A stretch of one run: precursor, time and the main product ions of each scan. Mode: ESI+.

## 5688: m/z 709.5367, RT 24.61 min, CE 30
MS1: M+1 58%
strong (>30%): 109.1017 493.3901 67.0550
medium (5-30%): 173.1169 494.3930 519.5944 258.0413 665.4755 87.9073 139.0725 211.1606 53.0104 68.8991 59.0836

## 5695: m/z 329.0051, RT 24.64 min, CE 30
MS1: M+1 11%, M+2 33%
strong (>30%): 98.9848
medium (5-30%): 159.0421 174.9924 184.9696
weak (<5%): 227.0164 264.8755

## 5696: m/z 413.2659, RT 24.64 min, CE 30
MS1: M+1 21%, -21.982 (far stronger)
strong (>30%): 413.2668 251.0033 311.0616 269.0134 301.1397 90.9773 153.9226 202.1977

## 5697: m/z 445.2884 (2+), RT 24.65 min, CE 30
strong (>30%): 89.0605 133.0863
medium (5-30%): 177.1127 91.5932 80.0550 149.1177 87.0449 102.0683 73.0292 359.0289 155.0997 146.0952 124.0810 283.1731 107.0710 87.0813 603.0183 440.9341 69.0706 363.7993
weak (<5%): 343.5685 121.1223 117.0923 71.2107 90.0639 616.0256 315.8936 74.0560 67.1599

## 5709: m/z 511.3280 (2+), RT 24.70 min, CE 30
strong (>30%): 89.0605 133.0864
medium (5-30%): 91.5909 177.1123 73.0291 149.1174 87.0449 786.0705 859.0088 979.5200 770.0881 221.1404 410.4241 106.9759 398.8939 144.2609 296.0557 130.2729 141.5232 80.0555 78.3926 71.0796

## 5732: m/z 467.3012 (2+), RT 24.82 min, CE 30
strong (>30%): 89.0605 133.0864
medium (5-30%): 177.1117 87.0449 91.5941 73.0290 102.0681 80.0551 149.1178 155.1000 221.1404 124.0808 199.1258
weak (<5%): 283.1777 134.0896

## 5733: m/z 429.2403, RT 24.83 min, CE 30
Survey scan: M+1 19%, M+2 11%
strong (>30%): 90.9772 327.0789 300.3304 204.2130 380.8740

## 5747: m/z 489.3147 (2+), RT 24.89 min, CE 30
strong (>30%): 89.0606 133.0863 177.1126
medium (5-30%): 87.0448 91.5912 124.0810 149.1183 73.0292 155.1001 283.1781 102.0682 175.0967 241.5871 253.9137 255.3094 265.1670 433.8796 221.1383
weak (<5%): 156.2402 158.6054 112.7599 80.0977 69.3732

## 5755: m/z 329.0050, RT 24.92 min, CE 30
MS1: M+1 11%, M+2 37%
strong (>30%): 98.9848
medium (5-30%): 159.0422 174.9929 184.9698
weak (<5%): 176.9892 227.0173

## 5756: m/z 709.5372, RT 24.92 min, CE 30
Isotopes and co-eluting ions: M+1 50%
strong (>30%): 109.1016
medium (5-30%): 173.1183 493.3882 652.6853 674.5574 466.2876 95.8972 201.9115

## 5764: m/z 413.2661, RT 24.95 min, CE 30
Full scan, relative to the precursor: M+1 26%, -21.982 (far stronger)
strong (>30%): 269.0146 251.0029 413.2683 190.8159 90.9771 184.1630 311.0619 174.0175 71.0031
medium (5-30%): 50.0448

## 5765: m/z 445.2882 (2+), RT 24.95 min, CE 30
strong (>30%): 89.0606 133.0862
medium (5-30%): 177.1122 149.1177 87.0447 102.0681 73.0291 124.0807 91.5947 87.0811 359.0274 107.0710 155.1005 283.1756 91.5894
weak (<5%): 91.0582 239.1483 121.1216 69.0708 115.8976

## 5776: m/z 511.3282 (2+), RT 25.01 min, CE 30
strong (>30%): 89.0606 133.0863 91.5912 177.1128
medium (5-30%): 102.0678 341.8363 561.0652 73.0291 178.1864 255.4903 259.0381 168.0294 177.3901 221.0874 128.8556 124.1142 344.3565 77.4231 73.7608

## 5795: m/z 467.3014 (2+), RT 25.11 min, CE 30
strong (>30%): 89.0605 133.0863 177.1128
medium (5-30%): 149.1178 87.0448 102.0681 73.0292 124.0812 91.5941 80.0554 107.0712 283.1748 131.0705 221.1395
weak (<5%): 199.1254 146.0936 175.0976 328.7007 72.9268 91.5891

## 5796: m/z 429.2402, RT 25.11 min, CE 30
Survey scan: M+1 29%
strong (>30%): 323.3663 311.2957 90.9777 210.2671 80.9486

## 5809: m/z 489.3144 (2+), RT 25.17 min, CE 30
strong (>30%): 89.0605 133.0864 177.1127
medium (5-30%): 87.0448 102.0681 73.0292 149.1179 91.5904 221.1393 80.0554 73.0652 335.7523 283.1759
weak (<5%): 308.3640 248.1537 123.6020 130.9603 68.0474 84.5746

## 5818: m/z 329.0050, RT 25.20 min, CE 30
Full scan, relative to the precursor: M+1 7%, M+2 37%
strong (>30%): 98.9848
medium (5-30%): 159.0420 184.9696 174.9925 176.9898

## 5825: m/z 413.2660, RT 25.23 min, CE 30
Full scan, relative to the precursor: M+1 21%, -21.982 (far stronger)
strong (>30%): 251.0035 311.0605 413.2665 269.0142 226.9688 161.0306 115.0910 325.6706 120.8864 79.0195

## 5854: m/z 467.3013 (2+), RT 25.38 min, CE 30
strong (>30%): 89.0605 133.0863
medium (5-30%): 177.1123 102.0686 149.1180 124.0811 221.1386 91.5915 87.0449 73.0291 80.0555 155.0992 131.0707 107.0712 283.1751
weak (<5%): 857.8441 276.8514

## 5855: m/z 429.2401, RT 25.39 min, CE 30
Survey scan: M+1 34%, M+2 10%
strong (>30%): 90.9775 206.1350 159.0368 367.2081 103.9715 96.0414 69.0228 232.7489

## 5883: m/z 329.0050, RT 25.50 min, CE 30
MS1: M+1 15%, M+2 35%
strong (>30%): 98.9848
medium (5-30%): 159.0423 174.9927 184.9697
weak (<5%): 264.8733 176.9899

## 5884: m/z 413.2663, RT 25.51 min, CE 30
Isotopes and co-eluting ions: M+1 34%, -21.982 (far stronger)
strong (>30%): 269.0137 90.9775 251.0027 386.4591 173.8302 85.9687 409.3078 391.8924
medium (5-30%): 54.0377

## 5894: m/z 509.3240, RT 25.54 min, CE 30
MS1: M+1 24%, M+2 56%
strong (>30%): 445.0378 500.1137 183.0285 481.1561

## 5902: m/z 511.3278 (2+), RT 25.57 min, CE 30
strong (>30%): 89.0607 133.0863
medium (5-30%): 177.1126 87.0447 149.1176 91.5935 80.0552 319.7618 73.0292 329.4796 744.6425 107.0710 102.0682 617.2222 90.0633 833.1082 89.3000 239.2712 136.1888 217.8467

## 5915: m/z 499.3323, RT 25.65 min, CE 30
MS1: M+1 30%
strong (>30%): 357.2086 399.2578 339.1992
medium (5-30%): 375.2202 358.2131 376.2233 361.0743 225.1126 441.9246 209.8517 282.2822 384.2314 109.9118

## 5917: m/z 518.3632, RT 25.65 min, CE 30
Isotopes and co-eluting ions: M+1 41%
strong (>30%): 357.2090 399.2551 181.0838
medium (5-30%): 90.9482 375.2217 339.1979 223.0498 72.9377

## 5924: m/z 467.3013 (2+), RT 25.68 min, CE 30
strong (>30%): 89.0606 133.0863
medium (5-30%): 177.1126 149.1173 91.5919 87.0447 102.0682 73.0292 80.0552 221.1389 146.0940 124.0813 199.1261 107.0707
weak (<5%): 90.0637 131.0706 399.3437 283.1761

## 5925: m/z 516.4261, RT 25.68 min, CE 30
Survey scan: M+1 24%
strong (>30%): 278.7572 235.8201 155.0395 108.0846

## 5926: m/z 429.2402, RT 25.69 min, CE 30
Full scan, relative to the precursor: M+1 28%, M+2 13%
strong (>30%): 376.3886 244.9750 207.8162 74.0822 199.8869 212.8142

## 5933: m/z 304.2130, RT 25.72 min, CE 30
strong (>30%): 111.1174
medium (5-30%): 69.0707 112.1207 199.1696

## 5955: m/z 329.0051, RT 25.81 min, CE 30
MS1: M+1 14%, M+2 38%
strong (>30%): 98.9849
medium (5-30%): 159.0421 174.9926 184.9701
weak (<5%): 227.0171

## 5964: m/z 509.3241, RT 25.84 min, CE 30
strong (>30%): 282.0102 133.0867 190.7788 227.8509 182.0760

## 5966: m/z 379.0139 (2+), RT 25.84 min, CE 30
strong (>30%): 338.3421 321.3159 97.1018 83.0864 303.3051
medium (5-30%): 111.1175 95.0864 69.0708 109.1019 57.0708 114.0918 71.0863 81.0707 149.1334 135.1172 121.1017 337.9749 163.1484 85.1019 296.9358 128.1075 100.0763 123.1173 125.1330 67.0551 91.5926 338.9814 111.0812 89.0604 142.1230 107.0864 97.0654 278.9252 125.0965 295.9285 156.1387

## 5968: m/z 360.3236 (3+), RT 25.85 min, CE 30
strong (>30%): 360.3238 296.9359 278.9250
medium (5-30%): 338.9825 91.5925 295.9396 277.9295 119.0343 295.8908 101.0238 337.9787 236.8778 251.8668 132.0445 104.0972 786.1266 285.3240 320.9755 147.5921 178.8288 217.5615 249.9218 132.1613 93.5002 94.3949
weak (<5%): 199.6376 163.6178

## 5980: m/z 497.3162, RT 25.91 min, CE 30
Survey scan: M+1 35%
strong (>30%): 410.2711 452.3194
medium (5-30%): 409.2729 411.2780 438.2670 392.2580 453.3212 299.2181 289.1067 277.0244 90.9777 491.3821 98.8936
weak (<5%): 57.9867

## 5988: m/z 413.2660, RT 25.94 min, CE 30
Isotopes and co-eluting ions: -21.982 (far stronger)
strong (>30%): 251.0037 269.0141 311.0616 98.9663
medium (5-30%): 90.9383

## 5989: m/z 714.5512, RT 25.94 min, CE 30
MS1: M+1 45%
strong (>30%): 493.3932 109.1021 683.8810 668.4443 230.2479 191.7863
medium (5-30%): 71.0500 222.7585 67.0551 69.0083 65.8864

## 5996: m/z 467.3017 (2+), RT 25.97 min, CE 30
strong (>30%): 89.0607 133.0864
medium (5-30%): 177.1126 91.5945 87.0447 73.0292 149.1178 80.0553 102.0683 107.0712 124.0812 221.1397 131.0712 155.0997
weak (<5%): 199.1260 146.0944 134.0898

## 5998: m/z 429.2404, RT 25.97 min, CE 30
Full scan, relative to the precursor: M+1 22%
strong (>30%): 91.5948 90.9773 74.4010 91.5900 135.4066 161.7112 53.7939 60.2257 50.9339

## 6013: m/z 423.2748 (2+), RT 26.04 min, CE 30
strong (>30%): 133.0864 89.0606 91.5903
medium (5-30%): 177.1124 91.5959 149.1174 570.7802 102.0680 311.6096 127.1126 195.0143 85.9669 178.8054 209.5946 61.8913

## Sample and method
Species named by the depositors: Reticulitermes speratus
Instrument: Q Exactive
Sample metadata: isolate: PKMC_MT552; organism: Reticulitermes speratus; tissue: Primary king midgut content; sex: male
